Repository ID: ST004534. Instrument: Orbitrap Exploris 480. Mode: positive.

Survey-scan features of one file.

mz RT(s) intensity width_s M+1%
972.160 136 4.9e4 9 -
992.198 136 3.9e4 6 -
994.270 136 3.9e4 9 -
960.132 136 3.2e4 7 -
975.572 136 7.2e4 9 -
977.636 136 7.1e4 9 64
980.504 136 3.2e4 4 -
986.287 136 2.0e4 4 -
997.619 137 4.6e4 6 -
961.693 137 4.6e4 5 -
966.546 137 3.9e4 6 -
950.148 138 3.1e4 9 -
992.137 138 2.4e4 6 -
953.986 139 5.8e4 9 -
965.111 139 5.0e4 9 -
996.786 139 3.5e4 8 -
980.649 139 3.5e4 6 -
951.099 139 2.9e4 6 -
993.562 139 2.8e4 4 -
982.642 139 8.2e4 4 -
989.997 139 3.7e4 6 -
995.553 139 2.6e4 3 -
962.989 140 5.7e4 8 -
966.031 140 4.3e4 9 -
963.973 140 2.9e4 4 -
983.671 141 1.1e5 9 -
978.399 141 1.0e5 5 -
985.284 141 3.4e4 9 -
1022.915 144 1.0e5 9 -
1040.121 144 8.8e4 9 -
1045.420 144 4.8e4 9 -
1029.147 144 1.2e5 9 -
1008.137 144 9.8e4 9 -
1025.720 144 8.6e4 9 -
1007.586 144 8.4e4 9 -
1029.777 144 7.6e4 9 -
1009.851 144 7.0e4 9 -
1027.335 144 5.7e4 6 125
1027.094 144 3.3e4 6 -
1009.379 145 1.2e5 9 -
1026.660 145 1.0e5 9 71
1032.127 145 7.4e4 9 -
1004.347 145 7.0e4 9 -
1022.658 145 6.2e4 7 -
1012.871 145 4.6e4 9 -
1042.973 145 4.0e4 9 -
1038.882 145 3.9e4 8 -
1040.960 145 3.1e4 5 -
1030.026 145 2.9e4 9 -
1035.760 146 1.4e5 9 -
1004.953 146 1.1e5 9 -
1023.646 146 8.0e4 9 -
1017.414 146 6.7e4 9 -
1039.541 146 6.3e4 5 -
1002.535 146 5.9e4 6 -
1014.540 146 5.8e4 9 86
1035.616 146 5.3e4 9 -
1001.742 146 4.9e4 9 -
1049.944 146 4.5e4 9 -
1033.461 146 4.4e4 9 -
1025.269 146 4.2e4 9 -
1031.387 146 4.1e4 9 -
1013.451 146 3.6e4 7 -
1020.108 146 3.2e4 6 -
1016.239 146 2.5e4 8 -
1031.815 146 2.5e4 5 -
1017.604 146 1.3e5 9 -
1011.930 146 9.2e4 9 -
1020.471 146 9.0e4 9 -
1010.481 146 7.5e4 9 -
1005.718 146 6.9e4 9 -
1026.946 146 6.0e4 9 -
1046.418 146 5.8e4 9 -
1047.492 146 5.6e4 9 79
1034.388 146 4.9e4 9 -
1010.045 146 4.9e4 9 94
1017.960 146 4.9e4 9 -
1015.940 146 4.7e4 9 -
1039.768 146 4.6e4 9 -
1008.593 146 4.0e4 9 -
1036.389 146 3.8e4 9 -
1048.004 146 3.4e4 6 129
1027.883 146 2.9e4 5 -
1023.161 146 2.6e4 6 -
1007.197 146 2.5e4 6 -
1044.417 147 1.1e5 8 -
1018.422 147 1.1e5 9 -
1003.590 147 1.1e5 9 -
1010.115 147 9.2e4 9 35
1011.383 147 7.5e4 9 -
1019.899 147 6.9e4 9 99
1005.354 147 6.8e4 9 64
1007.730 147 6.8e4 9 -
1047.647 147 6.0e4 9 -
1036.934 147 6.0e4 9 100
1013.877 147 5.9e4 6 -
1000.924 147 5.0e4 9 -
1022.983 147 4.7e4 9 -
1018.836 147 4.6e4 9 -
1010.856 147 4.4e4 9 -
1045.985 147 4.1e4 5 -
1028.894 147 3.9e4 5 -
1021.982 147 3.5e4 9 -
1033.317 147 3.4e4 8 -
1012.317 147 3.4e4 7 -
1006.206 147 3.3e4 7 -
1013.049 147 3.3e4 6 -
1020.783 147 3.2e4 9 -
1016.410 148 1.2e5 9 -
1015.129 148 8.5e4 9 82
1009.581 148 7.7e4 6 -
1005.960 148 7.2e4 9 100
1033.737 148 7.1e4 9 -
1037.143 148 5.3e4 9 90
1030.577 148 4.9e4 7 -
1021.161 148 4.6e4 9 -
1039.892 148 4.3e4 9 -
1007.078 148 4.0e4 9 -
1001.998 148 3.4e4 8 82
1028.177 148 2.6e4 5 -
1023.080 148 2.3e4 6 -
1014.267 148 1.9e4 8 -
1009.596 149 9.0e4 9 54
1039.617 149 8.4e4 9 79
1016.956 149 8.1e4 9 -
1012.930 149 7.2e4 9 -
1006.775 149 5.4e4 9 -
1032.384 149 5.3e4 7 76
1004.668 149 4.0e4 6 -
1012.769 149 4.0e4 6 -
1015.010 149 3.5e4 4 -
1028.017 149 2.4e4 8 206
1011.749 149 1.3e5 9 -
1024.928 149 1.0e5 9 -
1030.359 149 9.7e4 9 -
1030.148 149 9.5e4 9 -
1017.832 149 8.3e4 9 -
1024.261 149 8.3e4 9 -
1003.336 149 7.8e4 9 -
1021.463 149 7.6e4 9 -
1003.713 149 7.3e4 9 -
1005.774 149 5.3e4 9 -
1020.409 149 5.3e4 9 129
1040.541 149 5.1e4 9 -
1044.564 149 4.9e4 9 -
1019.608 149 4.9e4 9 56
1045.649 149 4.5e4 9 -
1031.970 149 3.7e4 9 -
1020.732 149 3.6e4 8 -
1003.524 149 3.2e4 8 -
1023.524 149 2.3e4 5 -
1007.135 150 1.4e5 9 -
1012.543 150 1.3e5 9 -
1019.464 150 1.2e5 9 -
1010.191 150 1.1e5 9 -
1033.910 150 1.0e5 9 65
1038.770 150 9.6e4 9 -
1011.862 150 9.2e4 9 -
1003.943 150 6.2e4 9 -
1021.604 150 5.5e4 6 -
1025.879 150 5.1e4 9 -
1009.060 150 5.1e4 8 -
1029.953 150 5.1e4 9 -
1005.546 150 4.9e4 4 -
1041.194 150 4.6e4 9 -
1026.601 150 4.1e4 9 -
1038.145 150 3.5e4 9 -
1011.482 150 2.2e4 4 -
1025.545 151 1.3e5 9 -
1008.661 151 9.7e4 9 -
1046.485 151 7.1e4 9 -
1037.399 151 5.7e4 9 -
1047.933 151 5.5e4 9 72
1021.846 151 5.2e4 9 77
1034.997 151 3.3e4 6 -
1001.240 151 2.8e4 6 -
1036.860 151 2.7e4 9 -
1018.542 151 2.5e4 5 -
1024.778 151 1.4e5 9 -
1021.913 151 1.3e5 9 -
1023.926 151 1.2e5 9 -
1006.724 151 8.2e4 9 -
1026.094 151 6.8e4 9 -
1025.654 151 6.0e4 9 -
1024.645 151 4.7e4 7 -
1002.651 151 4.1e4 9 -
1002.709 151 3.5e4 9 -
1020.043 151 3.4e4 5 -
1016.005 151 3.2e4 4 -
1012.053 151 2.7e4 4 -
1088.456 154 1.2e5 9 -
1070.343 154 1.2e5 9 -
1054.295 154 1.1e5 9 -
1060.392 154 7.9e4 9 -
1085.460 154 6.4e4 9 -
1063.420 154 6.0e4 9 -
1092.676 154 5.2e4 9 -
1080.299 154 3.4e4 9 -
1094.005 154 2.8e4 6 -
1062.316 154 2.6e4 9 98
